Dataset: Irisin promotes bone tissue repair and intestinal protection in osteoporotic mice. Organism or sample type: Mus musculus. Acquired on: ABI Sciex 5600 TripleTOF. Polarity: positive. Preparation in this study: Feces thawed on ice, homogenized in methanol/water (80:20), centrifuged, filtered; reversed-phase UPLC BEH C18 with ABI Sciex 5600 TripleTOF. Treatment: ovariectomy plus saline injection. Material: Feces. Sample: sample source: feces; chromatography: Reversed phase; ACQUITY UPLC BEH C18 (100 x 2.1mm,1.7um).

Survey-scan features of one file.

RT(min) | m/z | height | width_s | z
2.80 | 341.187 | 1.0e6 | 6 | -
2.80 | 160.097 | 8.9e5 | 13 | -
2.81 | 303.192 | 2.8e6 | 8 | 1
2.81 | 585.775 | 1.5e6 | 5 | 2
2.81 | 183.092 | 8.7e5 | 4 | -
2.82 | 232.155 | 4.5e6 | 5 | -
2.82 | 338.172 | 2.6e6 | 6 | -
2.82 | 274.108 | 1.9e6 | 6 | -
2.82 | 214.144 | 1.3e6 | 5 | -
2.82 | 193.170 | 1.0e6 | 12 | -
2.83 | 178.086 | 4.5e6 | 6 | -
2.83 | 302.197 | 1.7e6 | 11 | -
2.83 | 184.145 | 1.3e6 | 5 | -
2.83 | 443.287 | 1.2e6 | 6 | -
2.83 | 200.038 | 1.1e6 | 5 | -
2.83 | 160.076 | 9.3e5 | 8 | -
2.84 | 205.170 | 3.8e6 | 7 | 1
2.84 | 217.159 | 3.6e6 | 5 | -
2.84 | 520.333 | 2.4e6 | 4 | -
2.84 | 300.127 | 2.3e6 | 4 | -
2.84 | 438.239 | 2.3e6 | 6 | 1
2.84 | 525.289 | 1.8e6 | 4 | -
2.84 | 271.191 | 1.5e6 | 5 | -
2.84 | 372.223 | 1.1e6 | 7 | -
2.84 | 291.101 | 1.1e6 | 11 | -
2.84 | 241.180 | 9.2e5 | 4 | -
2.84 | 411.170 | 8.8e5 | 7 | -
2.86 | 373.234 | 2.1e6 | 5 | -
2.86 | 254.048 | 1.2e6 | 5 | -
2.86 | 378.177 | 1.2e6 | 10 | -
2.87 | 439.187 | 2.9e6 | 5 | 1
2.87 | 313.119 | 2.5e6 | 5 | -
2.87 | 121.101 | 1.9e6 | 16 | -
2.87 | 236.201 | 1.8e6 | 8 | -
2.87 | 232.118 | 1.3e6 | 10 | -
2.87 | 502.292 | 1.3e6 | 8 | -
2.88 | 177.128 | 4.0e6 | 5 | -
2.88 | 436.223 | 2.2e6 | 4 | -
2.88 | 149.133 | 1.8e6 | 6 | -
2.88 | 170.118 | 1.7e6 | 6 | -
2.88 | 429.297 | 1.5e6 | 12 | -
2.88 | 327.203 | 1.4e6 | 6 | -
2.88 | 461.144 | 1.2e6 | 4 | -
2.88 | 317.207 | 9.9e5 | 11 | -
2.88 | 356.218 | 9.0e5 | 8 | -
2.89 | 184.097 | 7.9e6 | 5 | 1
2.89 | 301.155 | 3.5e6 | 5 | 1
2.89 | 363.155 | 2.7e6 | 4 | -
2.89 | 208.170 | 1.9e6 | 4 | -
2.89 | 423.199 | 1.7e6 | 5 | -
2.89 | 311.207 | 1.2e6 | 8 | -
2.89 | 335.161 | 1.1e6 | 8 | -
2.89 | 296.113 | 9.9e5 | 6 | -
2.90 | 251.176 | 7.2e6 | 11 | 1
2.90 | 128.107 | 6.0e6 | 10 | -
2.90 | 156.536 | 4.2e6 | 10 | 2
2.90 | 164.523 | 3.1e6 | 9 | 2
2.90 | 148.548 | 2.7e6 | 8 | -
2.90 | 275.139 | 2.0e6 | 4 | -
2.90 | 287.012 | 1.3e6 | 6 | -
2.90 | 132.045 | 1.2e6 | 6 | -
2.90 | 265.155 | 9.0e5 | 9 | -
2.91 | 214.048 | 4.5e6 | 6 | -
2.91 | 128.050 | 2.6e6 | 6 | -
2.91 | 165.542 | 2.5e6 | 8 | -
2.91 | 167.107 | 1.6e6 | 12 | -
2.91 | 211.039 | 1.5e6 | 4 | -
2.91 | 341.208 | 1.4e6 | 5 | -
2.91 | 257.150 | 1.2e6 | 11 | -
2.91 | 564.359 | 1.1e6 | 5 | -
2.91 | 203.050 | 1.0e6 | 4 | -
2.91 | 569.315 | 1.0e6 | 4 | -
2.91 | 153.091 | 9.7e5 | 121 | -
2.91 | 318.182 | 8.8e5 | 11 | -
2.93 | 191.107 | 4.2e6 | 7 | 1
2.93 | 131.086 | 2.3e6 | 8 | -
2.93 | 241.191 | 2.2e6 | 5 | -
2.93 | 249.110 | 1.8e6 | 5 | -
2.93 | 215.139 | 1.2e6 | 8 | -
2.93 | 639.324 | 1.2e6 | 6 | -
2.93 | 392.218 | 9.8e5 | 4 | -
2.94 | 251.165 | 4.6e6 | 5 | 1
2.94 | 208.097 | 3.4e6 | 4 | -
2.94 | 397.307 | 2.4e6 | 6 | 1
2.94 | 245.150 | 2.0e6 | 6 | -
2.94 | 325.176 | 1.7e6 | 5 | -
2.94 | 226.108 | 1.5e6 | 7 | -
2.95 | 182.081 | 6.3e6 | 6 | 1
2.95 | 413.175 | 4.7e6 | 4 | 1
2.95 | 164.071 | 3.7e6 | 6 | -
2.95 | 136.076 | 2.5e6 | 11 | -
2.95 | 344.255 | 2.2e6 | 12 | -
2.95 | 250.144 | 2.1e6 | 5 | -
2.95 | 328.122 | 1.4e6 | 4 | -
2.95 | 183.102 | 1.3e6 | 9 | -
2.96 | 165.091 | 1.4e6 | 15 | -
2.96 | 272.161 | 8.9e5 | 9 | -
2.97 | 309.218 | 2.9e6 | 6 | -
2.97 | 625.299 | 9.7e5 | 4 | -
2.97 | 467.251 | 8.8e5 | 9 | -
2.98 | 353.088 | 2.3e6 | 5 | -
2.98 | 265.192 | 1.6e6 | 16 | -
3.00 | 211.133 | 8.3e6 | 7 | 1
3.00 | 156.102 | 2.8e6 | 11 | -
3.00 | 355.233 | 1.6e6 | 9 | -
3.00 | 252.123 | 1.4e6 | 6 | -
3.00 | 212.129 | 1.4e6 | 10 | -
3.00 | 126.092 | 1.3e6 | 9 | -
3.00 | 377.216 | 1.2e6 | 10 | -
3.00 | 437.302 | 1.1e6 | 7 | -
3.00 | 324.192 | 9.0e5 | 6 | -
3.00 | 270.186 | 8.9e5 | 3 | -
3.01 | 245.139 | 1.9e6 | 7 | -
3.01 | 210.149 | 1.4e6 | 6 | -
3.01 | 243.123 | 1.1e6 | 7 | -
3.01 | 179.107 | 1.0e6 | 22 | -
3.01 | 263.128 | 9.4e5 | 9 | -
3.02 | 219.154 | 2.2e6 | 4 | 2
3.03 | 178.159 | 7.6e6 | 6 | 1
3.03 | 477.272 | 7.0e6 | 7 | 1
3.03 | 341.103 | 4.1e6 | 4 | -
3.03 | 335.233 | 3.8e6 | 7 | 1
3.03 | 180.102 | 3.8e6 | 10 | -
3.03 | 637.288 | 2.8e6 | 6 | 1
3.03 | 421.307 | 2.6e6 | 4 | 1
3.03 | 211.157 | 2.4e6 | 4 | 2
3.03 | 202.152 | 2.3e6 | 4 | -
3.03 | 186.113 | 2.1e6 | 8 | -
3.03 | 283.202 | 1.5e6 | 6 | -
3.03 | 290.197 | 1.2e6 | 6 | -
3.03 | 351.228 | 1.2e6 | 8 | -
3.03 | 188.154 | 1.1e6 | 4 | -
3.04 | 234.149 | 4.1e6 | 4 | -
3.04 | 386.186 | 2.0e6 | 4 | -
3.04 | 397.180 | 2.0e6 | 4 | -
3.04 | 266.139 | 1.8e6 | 7 | -
3.04 | 353.219 | 1.7e6 | 8 | -
3.04 | 264.196 | 1.3e6 | 9 | -
3.04 | 460.255 | 9.2e5 | 4 | -
3.04 | 452.240 | 8.9e5 | 4 | -
3.06 | 345.228 | 2.1e6 | 9 | -
3.06 | 316.212 | 1.9e6 | 8 | -
3.06 | 157.086 | 1.5e6 | 5 | -
3.06 | 129.091 | 9.3e5 | 88 | -
3.07 | 327.217 | 4.0e6 | 8 | 1
3.07 | 141.055 | 2.8e6 | 7 | -
3.07 | 201.096 | 2.7e6 | 5 | -
3.07 | 155.107 | 2.7e6 | 11 | -
3.07 | 385.221 | 2.1e6 | 8 | -
3.07 | 97.065 | 2.0e6 | 14 | -
3.07 | 245.186 | 1.6e6 | 7 | -
3.07 | 393.177 | 1.3e6 | 4 | -
3.07 | 328.140 | 1.2e6 | 4 | -
3.07 | 347.233 | 1.0e6 | 4 | -
3.08 | 162.055 | 7.7e6 | 11 | 1
3.08 | 252.160 | 6.8e6 | 4 | 1
3.08 | 439.187 | 2.3e6 | 9 | 1
3.08 | 202.123 | 2.2e6 | 4 | -
3.08 | 504.283 | 1.3e6 | 4 | -
3.08 | 418.234 | 1.0e6 | 5 | -
3.08 | 226.144 | 9.0e5 | 12 | -
3.08 | 344.219 | 8.9e5 | 5 | -
3.09 | 399.260 | 1.4e6 | 8 | -
3.09 | 211.097 | 8.7e5 | 6 | -
3.11 | 271.191 | 4.9e6 | 5 | 1
3.11 | 235.170 | 4.6e6 | 5 | 1
3.11 | 227.092 | 1.9e6 | 5 | -
3.11 | 266.108 | 1.5e6 | 4 | -
3.11 | 165.055 | 1.5e6 | 7 | -
3.11 | 257.090 | 1.2e6 | 4 | -
3.11 | 224.038 | 1.1e6 | 4 | -
3.11 | 343.234 | 1.1e6 | 5 | -
3.11 | 274.165 | 1.0e6 | 5 | -
3.11 | 207.138 | 1.0e6 | 10 | -
3.11 | 204.102 | 9.7e5 | 6 | -
3.12 | 223.170 | 6.5e6 | 5 | 1
3.12 | 421.242 | 1.7e6 | 9 | -
3.12 | 286.202 | 1.1e6 | 5 | -
3.12 | 284.150 | 9.6e5 | 8 | -
3.13 | 330.264 | 2.7e6 | 12 | -
3.13 | 292.191 | 2.3e6 | 7 | -
3.13 | 482.287 | 1.4e6 | 18 | 1
3.13 | 375.191 | 1.2e6 | 7 | -
3.13 | 322.202 | 1.2e6 | 12 | -
3.13 | 291.117 | 9.9e5 | 5 | -
3.14 | 221.154 | 7.8e6 | 7 | 1
3.14 | 119.086 | 6.9e6 | 5 | 1
3.14 | 159.117 | 6.6e6 | 5 | 1
3.14 | 115.076 | 6.0e6 | 5 | -
3.14 | 285.170 | 3.4e6 | 5 | -
3.14 | 430.244 | 3.0e6 | 5 | 1
3.14 | 163.112 | 2.5e6 | 6 | -
3.14 | 239.164 | 2.4e6 | 8 | -
3.14 | 303.181 | 2.1e6 | 4 | -
3.14 | 205.159 | 2.0e6 | 6 | -
3.14 | 175.148 | 1.5e6 | 6 | -
3.14 | 187.148 | 1.2e6 | 6 | -
3.14 | 231.138 | 1.1e6 | 14 | -
3.14 | 145.101 | 8.9e5 | 8 | -
3.14 | 329.212 | 8.9e5 | 6 | -
